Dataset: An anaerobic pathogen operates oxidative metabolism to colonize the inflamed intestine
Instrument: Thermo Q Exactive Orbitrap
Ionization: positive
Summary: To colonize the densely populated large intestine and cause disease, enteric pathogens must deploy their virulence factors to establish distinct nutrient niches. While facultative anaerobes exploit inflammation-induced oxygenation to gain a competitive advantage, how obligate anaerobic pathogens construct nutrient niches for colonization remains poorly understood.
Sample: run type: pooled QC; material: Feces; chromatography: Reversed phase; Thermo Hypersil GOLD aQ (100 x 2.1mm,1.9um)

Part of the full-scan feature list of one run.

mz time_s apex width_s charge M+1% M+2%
224.055 148 6.9e6 4 1 12 1
246.037 149 2.0e6 4 1 12 -
206.045 149 1.2e6 4 - - -
118.086 149 2.1e6 19 - - -
215.139 150 1.0e6 33 - - -
243.098 150 2.2e6 4 1 11 -
265.079 150 1.2e6 3 1 12 -
285.279 150 9.1e5 1 - - -
257.247 150 8.8e5 1 - - -
294.181 151 1.0e6 6 1 15 -
253.155 152 4.1e6 1 - - -
267.134 152 2.0e6 4 1 15 -
410.138 153 1.7e6 3 1 19 -
253.155 153 5.6e6 3 1 14 1
279.134 153 8.6e5 4 1 15 -
414.202 154 1.1e6 4 1 25 -
100.112 155 9.3e5 3 1 8 -
432.245 156 8.4e5 4 1 22 -
281.113 156 8.3e5 4 1 18 -
431.250 158 1.2e6 4 1 19 -
297.108 159 1.5e6 4 1 15 -
247.129 160 3.1e6 4 1 11 -
260.161 160 1.1e6 4 1 13 -
276.108 160 1.2e6 4 1 12 -
218.096 160 9.1e5 2 - - -
201.147 161 9.2e5 4 2 20 -
426.223 161 8.7e5 4 1 22 -
218.096 161 1.3e6 2 1 8 5
328.187 162 8.1e5 4 - - -
197.129 163 1.0e6 4 2 23 -
368.143 163 9.5e5 4 1 15 -
346.161 163 2.4e6 5 1 16 -
173.130 164 8.6e5 1 - - -
362.156 164 2.1e6 4 1 14 -
127.125 165 1.3e6 1 - - -
279.101 165 1.2e6 2 1 13 5
127.125 166 2.2e6 2 1 14 2
118.086 166 2.2e6 15 - - -
419.177 166 9.7e5 4 1 21 -
322.187 166 8.1e5 3 1 18 -
